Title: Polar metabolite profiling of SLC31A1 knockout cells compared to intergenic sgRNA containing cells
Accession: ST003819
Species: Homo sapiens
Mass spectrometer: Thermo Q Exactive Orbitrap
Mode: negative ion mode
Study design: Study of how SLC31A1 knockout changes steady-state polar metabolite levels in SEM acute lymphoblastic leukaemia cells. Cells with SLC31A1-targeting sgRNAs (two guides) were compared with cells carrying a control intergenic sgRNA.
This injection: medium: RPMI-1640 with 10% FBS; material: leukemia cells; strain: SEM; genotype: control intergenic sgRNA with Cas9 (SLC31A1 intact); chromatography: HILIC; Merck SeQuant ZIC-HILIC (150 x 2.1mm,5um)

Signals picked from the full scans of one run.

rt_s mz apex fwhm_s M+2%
132 475.986 2.2e5 6 -
132 343.213 1.3e5 16 -
132 71.890 1.2e5 6 -
132 260.493 1.0e5 12 -
133 171.103 6.1e5 16 -
133 561.970 5.0e5 10 -
133 449.048 2.4e5 21 -
133 123.009 2.2e5 17 -
133 175.098 2.1e5 7 -
133 349.203 1.8e5 23 -
133 291.160 1.5e5 7 -
133 150.019 1.2e5 12 -
133 85.029 1.0e5 30 -
133 199.098 9.9e4 20 -
134 185.028 2.9e5 8 -
134 207.012 2.5e5 7 -
134 96.977 2.2e5 29 -
134 157.087 2.0e5 30 -
134 318.985 1.5e5 8 -
134 149.024 1.5e5 8 -
134 266.990 1.1e5 6 -
134 351.218 1.1e5 25 -
135 529.996 5.2e5 7 -
135 295.046 2.5e5 15 -
135 183.102 2.2e5 7 -
135 443.038 2.0e5 5 -
135 156.012 1.8e5 8 -
135 220.147 1.7e5 46 -
135 423.965 1.7e5 15 -
135 169.087 1.4e5 12 -
135 185.082 1.2e5 13 -
135 149.061 1.1e5 7 -
137 127.985 4.7e5 13 -
137 132.057 3.5e5 8 -
137 158.986 3.4e5 12 -
137 121.052 3.0e5 10 -
137 109.041 2.9e5 10 -
137 96.999 2.7e5 8 -
137 399.051 2.1e5 12 -
137 122.036 2.1e5 14 -
137 148.052 2.0e5 12 -
137 145.052 1.7e5 5 -
137 163.062 1.6e5 6 -
137 157.051 1.5e5 8 -
137 171.067 1.4e5 29 -
137 222.894 1.2e5 5 -
137 123.056 1.2e5 13 -
137 126.991 1.0e5 14 -
137 75.009 9.4e4 29 -
138 201.973 8.1e5 14 -
138 93.034 3.2e5 16 -
138 127.999 1.0e5 5 -
139 197.012 6.2e5 13 -
139 223.070 1.0e5 9 -
140 178.928 3.8e5 10 -
140 148.945 2.3e5 12 -
140 140.035 1.7e5 10 -
140 239.056 1.6e5 9 -
140 133.052 1.4e5 10 -
140 222.014 1.3e5 8 -
140 165.067 8.7e4 7 -
140 212.974 8.3e4 14 -
141 125.988 1.3e6 12 -
141 126.996 1.1e6 12 -
141 128.993 3.8e5 13 -
141 152.035 3.0e5 21 -
141 179.054 2.4e5 12 -
141 313.057 2.1e5 19 -
141 138.002 1.4e5 31 -
141 138.022 1.1e5 9 -
141 181.051 9.7e4 13 -
141 179.012 9.1e4 14 -
142 135.056 1.0e6 16 -
142 200.979 2.7e5 12 -
142 151.040 2.7e5 6 -
142 96.977 2.3e5 20 -
142 336.996 1.5e5 14 -
142 94.006 1.4e5 13 -
142 272.883 1.4e5 12 -
142 101.024 1.3e5 24 -
142 147.023 1.2e5 10 -
142 112.985 1.2e5 14 -
142 198.954 1.0e5 28 -
142 92.014 9.0e4 12 -
144 178.980 4.3e5 26 -
144 450.973 1.9e5 15 -
144 232.024 1.8e5 12 -
144 189.019 1.3e5 13 -
144 169.014 1.1e5 9 -
144 100.985 9.3e4 9 -
145 199.008 3.6e5 15 -
145 123.009 3.3e5 21 -
145 165.988 2.0e5 10 -
145 219.969 1.4e5 12 -
145 150.987 1.2e5 16 -
146 118.904 4.0e5 9 -
146 143.071 1.1e5 34 -
146 90.035 9.0e4 8 -
146 154.015 9.0e4 25 -
147 172.991 4.0e5 9 -
147 367.031 3.3e5 15 -
147 195.066 2.2e5 15 -
147 151.001 1.9e5 19 -
147 136.990 1.5e5 8 -
147 85.029 1.3e5 8 -
147 167.058 1.2e5 38 -
148 151.040 6.1e5 8 -
148 116.907 3.0e5 13 -
148 136.017 2.4e5 13 -
148 137.024 2.1e5 6 -
148 136.060 1.2e5 13 -
148 184.979 9.5e4 36 -
149 148.983 1.8e5 27 -
149 137.982 1.3e5 23 -
149 90.022 1.1e5 17 -
149 147.023 1.1e5 6 -
149 276.987 9.8e4 12 -
151 170.991 2.3e5 12 -
151 146.007 1.8e5 34 -
151 154.000 1.5e5 12 -
151 74.003 1.1e5 20 -
152 121.029 8.5e5 13 -
152 169.098 2.6e5 77 -
152 178.966 2.0e5 26 -
152 81.988 1.2e5 17 -
152 168.050 9.8e4 10 -
153 178.984 1.4e6 26 -
153 192.998 2.9e5 19 -
153 222.894 2.0e5 17 -
153 362.993 1.6e5 44 -
153 715.930 1.4e5 13 -
154 91.022 6.3e5 10 -
154 171.012 2.5e5 10 -
154 171.996 1.9e5 15 -
155 222.993 4.2e5 20 -
155 245.971 1.8e5 16 -
155 211.018 1.5e5 21 -
155 121.998 1.4e5 20 -
155 297.153 1.1e5 8 -
156 179.056 7.6e5 62 -
156 149.043 3.8e5 16 -
156 239.020 3.7e5 13 -
156 165.988 2.5e5 14 -
156 299.041 2.3e5 12 -
156 169.014 1.3e5 9 -
156 136.998 1.0e5 17 -
158 178.982 8.3e5 37 -
158 148.986 4.6e5 14 -
158 248.973 3.7e5 22 -
158 179.005 2.7e5 15 -
158 179.016 1.6e5 46 -
158 148.975 1.5e5 12 -
158 138.022 1.5e5 19 -
158 149.013 1.1e5 12 -
158 129.019 1.1e5 12 -
159 398.970 3.0e5 13 -
159 149.004 2.0e5 28 -
159 93.022 1.5e5 8 -
159 200.998 1.4e5 54 -
159 192.067 1.4e5 7 -
160 148.988 8.3e5 23 -
160 148.946 4.2e5 54 -
160 83.014 3.1e5 12 -
160 549.968 3.0e5 21 -
160 322.980 2.2e5 57 -
160 101.024 1.5e5 14 -
160 88.988 1.3e5 48 -
160 108.975 1.0e5 10 -
161 139.007 2.5e5 17 -
161 194.906 2.2e5 12 -
161 96.976 1.9e5 21 -
161 166.993 1.9e5 19 -
161 147.023 1.7e5 8 -
162 222.970 5.5e5 78 -
162 123.009 3.7e5 20 -
162 179.008 2.9e5 7 -
162 150.997 2.6e5 26 -
162 98.025 1.1e5 14 -
163 179.989 1.1e6 97 -
163 181.991 9.4e5 105 -
163 151.998 5.1e5 88 -
163 180.999 3.6e5 52 -
163 193.017 3.1e5 28 -
163 435.033 1.9e5 23 -
163 197.009 1.8e5 6 -
163 195.011 1.7e5 52 -
163 121.004 1.2e5 8 -
163 162.989 1.0e5 7 -
164 116.014 3.1e5 30 -
164 470.948 2.7e5 28 -
164 123.010 2.5e5 16 -
164 165.988 2.2e5 13 -
164 335.041 1.5e5 13 -
164 119.025 1.5e5 26 -
164 121.998 1.2e5 13 -
164 262.974 1.2e5 15 -
164 518.931 1.2e5 9 -
166 241.035 1.3e6 12 -
166 222.894 2.3e5 63 -
166 129.092 1.5e5 10 -
